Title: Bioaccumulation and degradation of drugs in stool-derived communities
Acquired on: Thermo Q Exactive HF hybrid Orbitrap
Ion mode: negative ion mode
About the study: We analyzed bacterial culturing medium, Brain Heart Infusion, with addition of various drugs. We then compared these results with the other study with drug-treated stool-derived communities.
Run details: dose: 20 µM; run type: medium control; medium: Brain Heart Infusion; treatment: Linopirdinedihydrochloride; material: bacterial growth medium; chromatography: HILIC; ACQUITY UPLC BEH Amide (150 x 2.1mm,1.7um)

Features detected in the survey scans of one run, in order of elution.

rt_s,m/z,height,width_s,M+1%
105,136.991,4.7e5,3,-
105,474.094,3.7e5,3,-
105,364.067,3.7e5,3,-
105,411.153,3.5e5,3,-
105,267.060,3.1e5,5,-
105,421.135,3.1e5,3,-
105,139.050,2.8e5,4,-
105,413.168,2.6e5,3,-
105,200.070,2.5e5,5,-
105,292.083,2.3e5,3,-
105,453.072,1.7e5,3,-
105,617.229,1.7e5,6,-
105,341.085,1.6e5,3,-
105,269.151,1.4e5,3,-
105,181.061,1.3e5,3,-
105,435.149,1.3e5,3,-
106,249.055,1.4e6,5,-
106,191.049,8.8e5,4,-
106,148.043,7.8e5,4,-
106,321.109,6.4e5,3,-
106,399.152,4.9e5,3,-
106,300.157,2.8e5,5,-
106,263.104,2.3e5,6,-
106,305.042,2.3e5,3,-
106,244.130,1.9e5,5,-
106,247.039,1.8e5,3,-
106,282.091,1.8e5,6,-
106,132.029,1.4e5,4,-
106,208.992,1.4e5,2,-
106,291.099,7.7e5,2,-
106,201.088,5.2e5,5,-
106,141.019,3.8e5,4,-
106,362.092,3.5e5,6,-
106,526.227,2.6e5,3,-
106,202.018,1.7e5,3,-
106,310.997,1.5e5,5,-
106,187.018,1.5e5,4,-
106,190.017,1.4e5,7,-
107,358.144,3.5e5,7,-
107,502.252,2.3e5,2,-
107,373.123,2.0e5,2,-
107,190.072,1.9e5,3,-
107,192.033,1.4e5,6,-
107,514.252,2.0e5,2,-
107,516.267,1.5e5,2,-
108,348.178,7.0e5,3,15
108,290.115,5.7e5,3,18
108,141.019,3.6e5,2,-
108,336.120,2.5e5,3,-
108,174.023,1.5e5,11,-
108,453.211,1.2e5,4,-
108,356.122,4.1e5,7,16
108,360.178,4.0e5,4,17
108,362.194,2.5e5,3,-
108,425.143,1.7e5,4,-
108,369.140,1.4e5,5,-
108,378.124,1.3e5,3,-
108,318.044,1.3e5,4,-
108,328.188,8.7e5,7,17
108,162.042,4.0e5,4,-
108,338.110,1.8e5,3,-
108,333.094,1.3e5,3,-
109,165.078,6.2e5,3,-
109,250.057,3.3e5,3,-
109,102.948,2.3e5,10,-
109,204.051,2.2e5,3,-
109,114.019,1.9e5,7,-
109,282.156,1.8e5,3,-
109,404.183,1.3e5,3,-
109,146.938,1.1e6,28,-
109,184.074,2.1e5,3,-
109,211.083,1.6e5,3,-
109,317.135,1.3e5,3,-
110,186.113,9.9e5,5,-
110,309.101,2.4e5,3,-
110,294.029,2.4e5,3,-
110,141.019,2.2e5,3,-
110,350.143,2.1e5,3,-
110,262.091,1.6e5,3,-
110,233.078,1.3e5,4,-
110,330.078,1.3e5,3,-
110,143.045,1.0e6,3,5
110,245.078,5.8e5,3,10
110,342.106,5.5e5,4,13
110,224.114,1.8e5,3,-
110,212.104,1.4e5,4,-
110,184.061,7.8e5,4,9
110,241.083,6.0e5,4,9
110,319.078,2.2e5,3,-
110,169.061,1.9e5,3,-
111,425.241,1.1e6,9,22
111,298.055,1.9e5,3,-
112,745.358,8.3e5,4,40
112,313.114,3.4e5,4,-
112,215.049,3.3e5,3,-
112,323.098,2.0e5,3,-
112,154.062,1.5e5,3,-
112,275.039,5.6e5,4,-
112,99.044,5.0e5,4,-
112,261.088,2.5e5,4,-
112,245.114,2.5e5,5,-
112,209.104,2.4e5,3,-
112,341.108,1.7e5,4,-
112,197.056,1.6e5,6,-
112,132.867,1.4e5,3,-
112,187.042,1.4e5,4,-
112,149.045,1.4e5,3,-
112,174.933,1.3e5,5,-
112,508.278,1.3e5,4,-
112,191.997,1.3e5,6,-
113,600.250,1.5e6,9,34
113,485.262,1.8e5,3,-
113,467.251,1.3e5,3,-
113,101.024,7.9e5,12,-
113,200.056,2.9e5,5,-
113,229.065,1.4e5,3,-
113,376.224,1.3e5,6,-
114,229.119,4.6e5,10,-
114,326.092,1.7e5,2,-
114,353.111,1.3e5,2,-
114,191.002,9.6e5,4,9
114,124.062,9.1e5,3,-
114,164.057,6.7e5,3,-
114,375.152,3.2e5,4,-
114,437.157,2.1e5,3,-
114,455.167,1.8e5,4,-
114,161.084,1.6e5,6,-
114,566.226,1.5e5,2,-
114,366.131,1.4e5,2,-
114,352.151,1.3e5,6,-
114,336.120,1.2e6,3,17
114,356.256,1.1e6,3,21
114,389.097,5.6e5,3,17
114,426.150,4.9e5,4,22
114,551.216,4.7e5,3,38
114,518.226,4.3e5,2,23
114,209.049,4.0e5,3,-
114,348.133,3.7e5,4,-
114,519.210,2.6e5,3,-
114,311.081,1.3e5,4,-
114,68.776,1.3e5,3,-
115,588.269,6.2e5,3,26
115,271.145,4.7e5,3,-
115,397.209,2.8e5,7,-
115,313.079,2.2e5,3,-
115,350.130,1.6e5,4,-
115,427.137,1.1e6,2,23
115,389.157,9.1e5,5,16
115,285.084,2.8e5,3,-
115,296.957,2.8e5,3,-
115,566.284,2.4e5,4,31
115,370.199,2.1e5,5,-
115,514.198,2.1e5,3,-
115,464.190,2.0e5,2,-
115,351.093,1.5e5,6,-
115,429.188,1.4e5,2,-
115,362.165,1.3e5,5,-
116,265.019,1.1e6,3,-
116,152.023,6.4e5,3,-
116,157.036,6.0e5,3,-
116,353.067,4.7e5,3,-
116,303.060,4.5e5,2,-
116,132.056,4.3e5,3,-
116,175.024,4.2e5,11,-
116,108.019,3.0e5,3,-
116,505.268,2.7e5,3,-
116,265.065,2.7e5,7,-
116,590.226,1.9e5,3,-
116,267.010,1.7e5,9,-
116,214.022,1.6e5,3,-
116,226.144,1.4e5,4,-
116,216.051,1.3e5,10,-
116,429.145,6.0e5,3,18
116,265.077,4.2e5,5,-
116,325.081,3.4e5,5,-
116,425.205,3.0e5,5,-
116,385.148,2.3e5,3,-
116,228.069,2.2e5,5,-
116,167.001,2.0e5,15,-
116,401.120,1.5e5,3,-
116,328.115,1.3e5,3,-
117,263.081,1.1e6,5,-
117,228.101,5.8e5,5,-
117,172.097,4.8e5,4,-
117,441.199,3.3e5,4,23
117,466.148,2.9e5,3,-
117,248.080,2.7e5,3,-
117,113.803,2.5e5,4,-
117,404.183,2.2e5,3,-
117,552.199,2.0e5,3,-
117,113.806,1.9e5,4,-
117,194.012,1.8e5,5,-
117,135.970,1.8e5,18,-
117,402.152,1.6e5,5,-
117,373.103,1.3e5,4,-
117,152.986,1.1e6,4,-
117,361.162,7.7e5,6,-
117,472.194,5.5e5,4,29
117,327.029,3.0e5,5,-
117,363.168,2.1e5,4,-
117,416.204,2.0e5,5,-
117,204.070,1.5e5,4,-
117,180.033,1.4e5,4,-
117,271.111,1.3e5,5,-
117,737.246,1.3e5,2,-
117,629.237,5.2e5,2,36
117,373.034,4.0e5,6,-
117,390.240,3.0e5,3,-
117,572.273,2.3e5,3,-
117,477.197,2.0e5,3,-
117,521.226,1.8e5,3,-
117,303.120,1.6e5,5,-
117,430.183,1.4e5,4,-
117,350.091,1.4e5,2,-
118,293.115,5.0e5,3,17
118,386.157,4.0e5,4,-
118,252.948,3.2e5,3,-
118,264.084,1.9e5,4,-
118,494.178,1.7e5,3,-
118,149.045,1.6e5,7,-
118,281.025,1.4e5,11,-
118,331.022,1.4e5,12,-
118,112.040,1.3e5,9,-
118,188.092,7.7e5,7,-
118,154.980,4.3e5,5,-
118,429.199,3.7e5,3,-
118,323.092,2.5e5,4,-
118,602.321,2.0e5,4,43
118,315.081,1.9e5,4,-
118,173.071,1.9e5,2,-
118,181.098,1.7e5,3,-
118,426.236,1.5e5,2,-
118,263.058,1.4e5,10,-
119,174.040,3.7e5,13,-
119,311.140,2.8e5,3,-
119,131.034,2.4e5,9,-
119,257.089,1.4e5,2,-
119,225.061,1.0e6,6,-
119,570.351,5.3e5,3,30
119,290.071,3.5e5,3,-
119,283.120,2.8e5,2,-
119,182.068,1.5e5,3,-
119,201.088,1.2e6,5,9
119,255.072,1.2e6,4,9
119,477.247,7.9e5,2,27
119,313.114,6.4e5,5,-
119,325.152,4.1e5,2,-
119,363.129,2.9e5,2,-
119,439.293,2.8e5,4,28
119,722.374,2.4e5,3,44
119,198.077,2.3e5,3,-
119,180.059,1.9e5,7,-
119,349.060,1.7e5,2,-
119,381.152,1.7e5,4,-
120,158.045,1.3e6,4,7
120,338.110,7.2e5,3,15
120,200.092,6.2e5,8,-
120,285.113,4.2e5,2,-
120,456.233,4.0e5,3,23
120,213.034,3.9e5,4,-
120,185.056,2.8e5,5,-
120,250.133,2.6e5,3,-
120,275.071,2.6e5,3,-
120,114.055,2.5e5,5,-
120,378.217,2.5e5,3,-
120,187.018,2.2e5,3,-
120,522.304,2.2e5,3,-
120,169.098,2.1e5,2,-
120,62.284,2.0e5,2,-
120,296.100,2.0e5,3,-
120,62.283,1.9e5,2,-
120,271.130,1.8e5,6,-
120,271.145,1.8e5,2,-
120,98.035,1.6e5,2,-
120,312.132,1.6e5,2,-
120,181.017,1.5e5,4,-
120,275.058,1.5e5,5,-
120,287.110,1.5e5,2,-
120,405.236,1.4e5,4,-
120,94.980,1.2e6,3,-
120,68.995,1.0e6,3,-
120,184.072,7.9e5,4,10
120,231.044,7.6e5,12,-
120,61.987,5.6e5,9,-
120,202.072,5.6e5,15,-
120,368.194,3.9e5,2,-
120,219.077,3.6e5,4,-
120,414.200,3.5e5,2,-
120,71.013,3.1e5,7,-
120,275.045,2.5e5,3,-
120,388.209,2.5e5,5,-
120,143.034,2.4e5,7,-
120,393.098,2.3e5,3,-
120,493.315,2.3e5,3,40
120,404.171,2.0e5,2,-
120,123.056,1.9e5,4,-
120,590.251,1.7e5,2,-
120,431.192,1.6e5,4,-
120,270.044,1.4e5,2,-
121,298.130,4.8e5,3,16
121,242.052,4.7e5,6,-
121,113.024,4.3e5,7,-
121,411.108,2.5e5,3,-
121,530.239,2.2e5,3,40
121,157.014,2.1e5,7,-
121,468.247,1.9e5,4,-
121,399.225,1.5e5,3,-
121,278.981,1.4e5,6,-
121,241.083,9.4e5,4,10
121,306.157,7.5e5,2,-
121,367.105,4.9e5,6,-
121,625.303,4.7e5,3,39
121,198.088,2.4e5,3,-
121,248.023,2.0e5,6,-
122,471.283,4.7e5,3,25
122,458.262,3.3e5,2,29
122,406.235,1.9e5,3,-
122,402.225,1.6e5,3,-
122,150.055,1.3e5,2,-
122,340.224,1.3e6,9,21
122,214.083,1.3e6,4,-
122,60.793,4.2e5,3,-
122,279.148,4.0e5,3,-
122,343.096,3.7e5,3,-
122,60.792,3.6e5,3,-
122,372.157,3.4e5,4,25
122,244.169,2.8e5,3,-
122,195.113,2.1e5,3,-
122,690.384,2.0e5,2,46
122,306.167,1.8e5,3,-
122,450.236,1.8e5,4,-
122,281.145,1.6e5,3,-
122,78.779,1.6e5,6,-
123,357.165,1.5e6,3,18
123,316.167,7.1e5,3,-
123,299.034,3.3e5,4,-
123,399.261,2.6e5,3,-
123,113.007,2.5e5,15,-
123,199.181,1.9e5,3,-
123,311.159,1.9e5,3,-
123,887.469,9.8e5,4,43
123,346.141,4.5e5,3,22
123,582.315,3.8e5,2,28
123,538.361,1.7e5,2,-
123,289.104,1.3e5,3,-
123,78.781,1.3e5,6,-
123,283.120,1.5e6,2,19
123,376.224,8.3e5,3,35
123,61.987,5.8e5,3,-
123,247.039,5.1e5,3,-
123,329.126,4.0e5,2,-
123,354.141,2.0e5,4,-
123,496.315,1.8e5,3,-
124,192.077,7.5e5,2,11
124,235.120,4.7e5,2,-
124,390.167,2.2e5,3,-
124,433.246,1.3e5,3,-
124,144.909,8.1e5,2,-
124,266.115,5.0e5,3,13
124,212.092,2.1e5,4,-
124,413.277,1.4e5,7,-
124,333.029,1.4e5,4,-
124,429.113,1.3e5,5,-
125,230.103,1.3e6,3,10
125,226.862,1.1e6,2,-
125,306.157,4.6e5,2,-
125,216.930,3.9e5,5,-
125,523.124,3.3e5,2,-
125,80.964,2.7e5,3,-
125,352.163,2.6e5,3,-
125,344.097,2.5e5,3,-
125,246.848,2.4e5,3,-
125,225.865,2.1e5,2,-
125,324.791,1.6e5,2,-
125,143.901,1.6e5,2,-
125,267.092,1.0e6,2,12
125,634.325,7.9e5,4,42
125,240.099,4.7e5,3,-
125,421.137,3.3e5,2,-
125,439.140,2.0e5,3,-
125,187.941,1.8e5,17,-
125,313.098,1.6e5,2,-
125,128.959,1.6e5,16,-
126,373.069,1.3e6,3,13
126,231.932,9.1e5,22,-
126,467.080,8.9e5,3,16
126,113.035,7.6e5,3,-
126,165.076,6.5e5,3,-
126,322.072,5.4e5,3,12
126,412.209,4.7e5,3,-
126,295.053,3.9e5,3,-
126,211.082,3.5e5,3,-
126,575.203,3.0e5,3,27
126,391.149,3.0e5,2,-
126,268.032,2.3e5,5,-
126,332.114,2.0e5,2,-
126,358.083,1.8e5,3,-
126,125.024,1.6e5,3,-
126,297.049,1.3e5,3,-
126,457.219,1.3e5,2,-
